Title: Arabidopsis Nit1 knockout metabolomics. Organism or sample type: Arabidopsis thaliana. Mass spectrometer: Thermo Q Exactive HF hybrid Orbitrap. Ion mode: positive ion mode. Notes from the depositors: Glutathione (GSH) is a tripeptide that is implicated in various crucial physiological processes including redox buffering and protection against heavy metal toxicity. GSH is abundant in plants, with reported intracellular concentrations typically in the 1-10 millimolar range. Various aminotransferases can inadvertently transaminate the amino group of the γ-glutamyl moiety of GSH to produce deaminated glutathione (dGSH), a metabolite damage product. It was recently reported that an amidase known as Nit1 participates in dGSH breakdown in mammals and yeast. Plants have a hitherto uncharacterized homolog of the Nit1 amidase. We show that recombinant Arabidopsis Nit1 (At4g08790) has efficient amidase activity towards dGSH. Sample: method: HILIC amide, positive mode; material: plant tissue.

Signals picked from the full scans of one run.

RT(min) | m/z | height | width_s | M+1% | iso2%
6.25 | 400.747 | 3.1e6 | 6 | - | -
6.25 | 381.837 | 3.0e6 | 4 | - | -
6.25 | 283.132 | 2.0e6 | 8 | - | -
6.25 | 146.542 | 1.1e6 | 6 | - | -
6.26 | 87.068 | 5.3e6 | 2 | - | -
6.27 | 86.060 | 2.0e6 | 4 | - | -
6.28 | 196.012 | 5.3e6 | 4 | - | -
6.28 | 391.256 | 1.5e6 | 5 | - | -
6.29 | 309.157 | 5.9e6 | 3 | 32 | -
6.29 | 87.068 | 3.9e6 | 4 | - | -
6.29 | 310.165 | 2.2e6 | 2 | - | -
6.30 | 101.079 | 1.3e6 | 5 | - | -
6.30 | 428.177 | 1.3e6 | 2 | - | -
6.31 | 389.002 | 1.0e6 | 3 | - | -
6.32 | 196.115 | 4.1e6 | 3 | - | -
6.32 | 196.081 | 4.0e6 | 2 | - | -
6.32 | 256.139 | 6.9e6 | 3 | 12 | -
6.32 | 239.113 | 4.4e6 | 3 | - | -
6.32 | 86.060 | 1.1e6 | 3 | - | -
6.33 | 517.203 | 2.2e6 | 2 | - | -
6.33 | 812.317 | 1.2e6 | 2 | - | -
6.34 | 487.193 | 6.0e6 | 2 | - | -
6.34 | 151.079 | 5.8e6 | 4 | - | -
6.34 | 313.132 | 4.4e6 | 3 | 16 | -
6.34 | 215.150 | 3.2e6 | 2 | - | -
6.34 | 507.165 | 1.9e6 | 2 | - | -
6.34 | 508.188 | 1.8e6 | 4 | - | -
6.34 | 326.127 | 1.4e6 | 3 | - | -
6.34 | 199.459 | 1.4e6 | 3 | - | -
6.34 | 145.050 | 1.0e6 | 2 | - | -
6.35 | 150.055 | 5.3e6 | 3 | - | -
6.35 | 168.066 | 3.2e6 | 3 | - | -
6.35 | 118.065 | 2.0e6 | 14 | - | -
6.35 | 210.080 | 1.5e6 | 6 | - | -
6.35 | 400.157 | 4.6e6 | 3 | 18 | -
6.35 | 146.064 | 4.2e6 | 6 | - | -
6.35 | 255.121 | 1.0e6 | 8 | - | -
6.36 | 100.076 | 8.8e6 | 10 | - | -
6.36 | 473.203 | 3.1e6 | 3 | 34 | -
6.36 | 490.229 | 1.6e6 | 2 | - | -
6.36 | 84.045 | 1.6e6 | 9 | - | -
6.36 | 207.065 | 1.0e6 | 4 | - | -
6.37 | 207.138 | 4.1e6 | 3 | - | -
6.38 | 308.150 | 8.6e6 | 3 | 36 | -
6.38 | 288.108 | 4.8e6 | 3 | 14 | -
6.38 | 130.050 | 3.3e6 | 10 | - | -
6.38 | 483.165 | 2.4e6 | 3 | 23 | -
6.38 | 506.224 | 1.9e6 | 3 | 26 | -
6.40 | 492.245 | 3.6e6 | 4 | 24 | -
6.40 | 374.203 | 3.1e6 | 3 | 11 | -
6.40 | 210.088 | 2.5e6 | 4 | 7 | -
6.40 | 359.154 | 2.4e6 | 4 | 19 | -
6.40 | 431.073 | 1.2e6 | 8 | - | -
6.40 | 609.163 | 1.1e6 | 8 | - | -
6.40 | 436.218 | 1.0e6 | 4 | - | -
6.41 | 150.113 | 2.6e6 | 4 | - | -
6.42 | 429.077 | 6.9e6 | 10 | 16 | -
6.42 | 413.103 | 6.6e6 | 8 | 13 | -
6.42 | 218.046 | 3.3e6 | 14 | - | -
6.42 | 385.107 | 2.9e6 | 2 | - | -
6.42 | 207.069 | 2.8e6 | 4 | 10 | -
6.42 | 290.154 | 2.3e6 | 2 | - | -
6.43 | 76.076 | 4.0e6 | 3 | - | -
6.43 | 502.171 | 3.5e6 | 3 | 25 | -
6.43 | 255.113 | 3.1e6 | 7 | - | -
6.43 | 118.086 | 2.5e6 | 7 | - | -
6.43 | 611.161 | 2.5e6 | 4 | 32 | -
6.43 | 492.208 | 2.4e6 | 3 | 22 | -
6.43 | 102.128 | 1.4e6 | 14 | - | -
6.43 | 326.145 | 1.2e6 | 3 | - | -
6.43 | 76.076 | 4.6e6 | 5 | 5 | -
6.43 | 340.161 | 3.4e6 | 2 | 10 | -
6.45 | 158.081 | 1.7e6 | 15 | - | -
6.45 | 116.071 | 1.7e6 | 4 | - | -
6.46 | 608.159 | 4.3e6 | 9 | - | -
6.46 | 443.160 | 3.7e6 | 3 | 19 | -
6.46 | 118.086 | 2.7e6 | 2 | 8 | -
6.46 | 231.171 | 1.5e6 | 4 | 18 | -
6.46 | 341.175 | 1.2e6 | 5 | 18 | -
6.46 | 156.113 | 1.2e6 | 13 | - | -
6.46 | 638.217 | 1.1e6 | 2 | 28 | -
6.46 | 333.156 | 5.6e6 | 3 | 18 | -
6.46 | 130.050 | 3.1e6 | 5 | - | -
6.47 | 660.154 | 2.8e6 | 3 | 29 | 10
6.47 | 197.173 | 1.8e6 | 30 | - | -
6.47 | 104.107 | 1.6e6 | 11 | - | -
6.47 | 230.187 | 1.2e6 | 4 | 6 | -
6.48 | 177.106 | 7.0e6 | 4 | 7 | 5
6.48 | 266.103 | 1.2e6 | 4 | 15 | -
6.49 | 163.133 | 2.0e6 | 34 | 9 | -
6.50 | 160.133 | 2.6e6 | 5 | 10 | -
6.50 | 255.159 | 1.4e6 | 2 | - | -
6.50 | 146.165 | 2.0e6 | 6 | - | -
6.50 | 359.218 | 1.2e6 | 2 | - | -
6.50 | 194.154 | 1.2e6 | 29 | 13 | -
6.50 | 63.539 | 1.2e6 | 3 | - | -
6.50 | 302.150 | 1.1e6 | 3 | 33 | -
6.51 | 490.229 | 4.9e6 | 2 | 24 | -
6.51 | 288.108 | 3.6e6 | 4 | 13 | -
6.51 | 174.113 | 2.0e6 | 3 | - | -
6.51 | 518.260 | 2.0e6 | 2 | 26 | -
6.51 | 483.165 | 1.8e6 | 3 | 20 | -
6.51 | 495.184 | 1.1e6 | 2 | 26 | -
6.51 | 212.103 | 1.1e6 | 5 | 7 | 56
6.51 | 511.158 | 1.1e6 | 2 | 22 | -
6.51 | 243.098 | 1.0e6 | 4 | - | -
6.52 | 160.097 | 1.2e6 | 4 | - | -
6.52 | 199.189 | 1.1e6 | 30 | - | -
6.52 | 190.108 | 1.6e6 | 8 | - | -
6.53 | 181.053 | 4.5e6 | 3 | 6 | 6
6.53 | 391.091 | 2.3e6 | 2 | - | -
6.53 | 358.208 | 2.1e6 | 2 | - | -
6.53 | 285.123 | 1.9e6 | 2 | - | -
6.53 | 460.180 | 1.3e6 | 2 | - | -
6.53 | 130.098 | 1.3e6 | 5 | - | -
6.53 | 203.223 | 1.2e6 | 4 | - | -
6.53 | 213.135 | 1.1e6 | 4 | - | -
6.53 | 313.150 | 1.1e6 | 3 | - | -
6.53 | 335.132 | 1.0e6 | 2 | - | -
6.54 | 330.176 | 4.1e6 | 3 | 14 | -
6.54 | 249.087 | 1.9e6 | 3 | 17 | -
6.54 | 151.097 | 1.5e6 | 3 | - | -
6.54 | 397.173 | 1.5e6 | 3 | - | -
6.54 | 411.188 | 1.1e6 | 2 | - | -
6.55 | 100.076 | 7.0e6 | 9 | - | -
6.55 | 285.148 | 4.5e6 | 2 | - | -
6.55 | 438.198 | 3.7e6 | 2 | 20 | 7
6.55 | 355.119 | 2.5e6 | 2 | 14 | 14
6.55 | 196.073 | 2.2e6 | 2 | - | -
6.55 | 129.066 | 1.6e6 | 2 | - | -
6.55 | 88.282 | 1.1e6 | 2 | - | -
6.55 | 147.077 | 1.0e6 | 2 | - | -
6.55 | 96.081 | 4.6e6 | 1 | - | -
6.55 | 441.179 | 3.4e6 | 2 | 21 | -
6.55 | 442.219 | 2.7e6 | 2 | 28 | -
6.55 | 193.126 | 1.7e6 | 2 | - | -
6.55 | 356.171 | 1.7e6 | 2 | - | -
6.55 | 73.065 | 1.5e6 | 2 | - | -
6.55 | 382.161 | 1.1e6 | 2 | - | -
6.56 | 700.282 | 1.7e6 | 2 | 31 | -
6.56 | 352.103 | 1.3e6 | 3 | - | -
6.57 | 138.128 | 6.2e6 | 3 | 10 | -
6.57 | 136.112 | 5.6e6 | 3 | 10 | -
6.57 | 63.026 | 2.4e6 | 3 | - | -
6.57 | 539.177 | 2.3e6 | 3 | 22 | 8
6.57 | 170.100 | 2.1e6 | 3 | - | -
6.57 | 134.097 | 1.9e6 | 3 | - | -
6.57 | 234.098 | 7.7e6 | 3 | 8 | 8
6.57 | 185.123 | 6.3e6 | 3 | 8 | -
6.57 | 103.538 | 4.4e6 | 3 | - | -
6.57 | 103.540 | 2.9e6 | 3 | - | -
6.57 | 63.027 | 1.8e6 | 3 | - | -
6.57 | 110.097 | 1.8e6 | 3 | - | -
6.58 | 118.065 | 2.0e6 | 10 | 12 | -
6.59 | 464.169 | 1.3e6 | 3 | 23 | -
6.59 | 180.069 | 1.1e6 | 4 | - | -
6.60 | 179.107 | 5.8e6 | 3 | 12 | -
6.60 | 163.112 | 2.1e6 | 3 | - | -
6.60 | 105.070 | 1.4e6 | 3 | - | -
6.60 | 207.102 | 1.2e6 | 3 | - | -
6.60 | 443.298 | 5.3e6 | 2 | 21 | -
6.61 | 524.177 | 4.0e6 | 5 | 28 | -
6.61 | 492.245 | 1.3e6 | 3 | 23 | -
6.62 | 490.193 | 1.8e6 | 4 | 25 | -
6.62 | 319.141 | 1.5e6 | 3 | 14 | -
6.63 | 441.103 | 2.5e6 | 3 | 17 | -
6.63 | 355.118 | 2.5e6 | 4 | 18 | -
6.63 | 355.187 | 1.6e6 | 3 | 17 | -
6.63 | 222.043 | 1.5e6 | 3 | - | -
6.63 | 325.107 | 1.1e6 | 4 | 28 | -
6.64 | 265.112 | 9.1e6 | 5 | 12 | 5
6.64 | 235.111 | 3.4e6 | 3 | 15 | 5
6.64 | 122.071 | 2.8e6 | 3 | 9 | -
6.64 | 196.056 | 2.2e6 | 4 | - | -
6.64 | 196.054 | 2.0e6 | 5 | - | -
6.64 | 256.139 | 1.9e6 | 3 | - | -
6.64 | 198.087 | 1.7e6 | 3 | 9 | -
6.64 | 251.106 | 1.6e6 | 3 | - | -
6.64 | 356.171 | 1.0e6 | 4 | - | -
6.64 | 176.074 | 8.5e6 | 2 | 6 | 5
6.64 | 145.109 | 6.8e6 | 3 | 5 | -
6.64 | 161.063 | 3.0e6 | 2 | - | -
6.64 | 240.102 | 2.6e6 | 6 | - | -
6.64 | 148.079 | 1.7e6 | 3 | - | -
6.64 | 130.086 | 1.7e6 | 2 | - | -
6.64 | 132.084 | 1.5e6 | 2 | - | -
6.64 | 231.134 | 1.4e6 | 2 | - | -
6.64 | 225.076 | 1.3e6 | 3 | - | -
6.64 | 111.092 | 1.2e6 | 10 | - | -
6.64 | 116.071 | 1.1e6 | 7 | - | -
6.64 | 170.118 | 1.0e6 | 5 | - | -
6.65 | 352.161 | 8.0e6 | 2 | 12 | -
6.65 | 191.085 | 6.2e6 | 3 | 8 | 5
6.65 | 130.050 | 5.9e6 | 8 | 6 | -
6.65 | 303.146 | 3.7e6 | 3 | 16 | -
6.65 | 362.109 | 1.7e6 | 2 | - | -
6.66 | 146.060 | 6.6e6 | 2 | 11 | 9
6.66 | 240.072 | 6.5e6 | 2 | 6 | 6
6.66 | 158.027 | 4.1e6 | 5 | - | -
6.66 | 185.045 | 2.5e6 | 2 | - | -
